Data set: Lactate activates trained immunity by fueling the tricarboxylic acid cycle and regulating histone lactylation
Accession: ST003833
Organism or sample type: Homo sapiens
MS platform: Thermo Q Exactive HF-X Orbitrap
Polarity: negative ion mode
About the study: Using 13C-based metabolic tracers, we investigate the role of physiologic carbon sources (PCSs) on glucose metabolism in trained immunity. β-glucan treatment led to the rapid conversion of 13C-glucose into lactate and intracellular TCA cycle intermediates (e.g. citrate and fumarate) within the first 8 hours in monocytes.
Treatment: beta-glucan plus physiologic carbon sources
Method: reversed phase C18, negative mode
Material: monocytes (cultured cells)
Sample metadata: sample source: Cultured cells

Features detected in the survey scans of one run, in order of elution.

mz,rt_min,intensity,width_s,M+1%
242.9432,13.03,1.2e4,21,-
220.9561,13.05,1.9e4,15,-
272.8828,13.05,1.8e4,17,20
178.9032,13.05,1.3e4,18,-
190.0358,13.05,9.6e3,13,-
158.9786,13.06,6.3e4,26,-
138.9877,13.06,1.3e4,63,-
112.0517,13.07,1.9e5,5,-
160.9763,13.07,1.1e4,25,-
177.9032,13.07,9.3e4,5,-
176.9493,13.07,9.9e3,17,-
96.9696,13.08,9.7e4,5,-
192.9114,13.08,1.4e4,15,-
154.9475,13.09,6.0e4,7,-
310.8546,13.09,3.6e4,16,-
309.8557,13.09,3.1e4,17,-
314.8573,13.09,2.0e4,16,-
255.8802,13.09,1.9e4,18,-
159.9795,13.09,1.1e4,18,-
98.9653,13.10,2.1e4,7,-
130.9837,13.11,1.5e4,33,-
133.0143,13.12,7.2e4,30,-
122.9070,13.12,6.9e4,8,-
312.8553,13.12,4.9e4,18,-
274.8906,13.12,4.0e4,17,-
88.9880,13.13,7.4e4,10,-
78.9590,13.13,4.4e4,3,-
176.9426,13.13,1.3e4,14,-
96.9601,13.13,1.6e5,5,-
191.0198,13.13,8.4e4,30,-
195.9136,13.13,7.1e4,21,-
98.9653,13.13,1.7e4,3,-
145.0507,13.13,1.3e4,12,-
351.8682,13.13,1.3e4,15,-
174.9562,13.14,2.2e5,11,-
273.8907,13.14,1.9e5,17,-
112.0517,13.14,1.8e5,3,-
177.9032,13.14,9.0e4,5,-
343.9947,13.14,4.0e4,25,-
306.8567,13.14,3.4e4,17,-
311.8559,13.14,1.9e4,15,-
271.8962,13.14,1.1e4,16,-
218.8946,13.14,9.9e3,16,-
140.9176,13.15,3.0e4,30,-
308.8549,13.15,1.8e4,19,-
275.8874,13.15,1.3e4,18,-
200.9433,13.15,1.1e4,23,-
154.9475,13.16,7.9e4,5,-
236.9878,13.16,1.6e4,20,-
196.9136,13.17,1.2e4,18,-
112.0517,13.18,1.6e5,3,-
188.9626,13.18,3.4e4,20,-
96.9696,13.19,1.1e5,3,-
112.9373,13.19,3.7e4,24,-
98.9653,13.19,1.5e4,3,-
159.8940,13.19,1.2e4,12,-
218.9633,13.20,4.2e4,11,-
174.9470,13.20,4.1e4,26,-
146.9613,13.21,4.6e4,14,-
99.9258,13.22,7.4e4,9,-
158.9521,13.23,1.1e4,15,-
277.9309,13.23,9.6e3,37,-
317.8487,13.24,9.6e3,40,-
96.9696,13.24,1.1e5,4,-
316.8473,13.25,2.0e4,56,-
234.9135,13.25,1.2e4,18,-
112.0517,13.26,1.5e5,2,-
266.9396,13.26,2.5e4,19,-
96.9696,13.27,1.0e5,8,-
96.9601,13.27,9.9e4,3,-
88.9880,13.27,7.3e4,7,-
177.9032,13.27,6.0e4,8,-
111.0200,13.27,3.4e4,3,-
338.8951,13.27,1.7e4,36,-
207.9311,13.27,1.2e4,28,-
114.9341,13.27,1.1e4,6,-
320.8499,13.27,1.1e4,54,-
252.9240,13.27,9.9e3,22,-
440.8717,13.27,9.8e3,25,-
154.9475,13.27,1.1e5,4,-
140.9862,13.27,4.7e4,19,-
318.8479,13.27,2.3e4,64,-
332.9157,13.27,1.0e4,40,-
154.9474,13.30,1.1e5,1,-
96.9602,13.31,6.1e4,2,-
379.9087,13.31,1.0e4,42,-
75.0087,13.32,9.7e4,36,-
145.0507,13.32,1.5e4,12,-
203.9366,13.32,9.8e3,35,-
140.9862,13.33,5.2e4,4,-
336.8982,13.34,1.2e5,53,-
158.9786,13.35,4.4e4,6,-
187.9419,13.36,1.0e5,14,-
146.9613,13.36,5.9e4,11,-
335.9019,13.36,2.9e4,52,-
96.9601,13.37,6.2e4,4,-
337.8978,13.38,2.8e4,45,-
380.9050,13.38,2.1e4,43,-
435.8555,13.38,1.8e4,46,-
315.8483,13.38,1.7e4,57,-
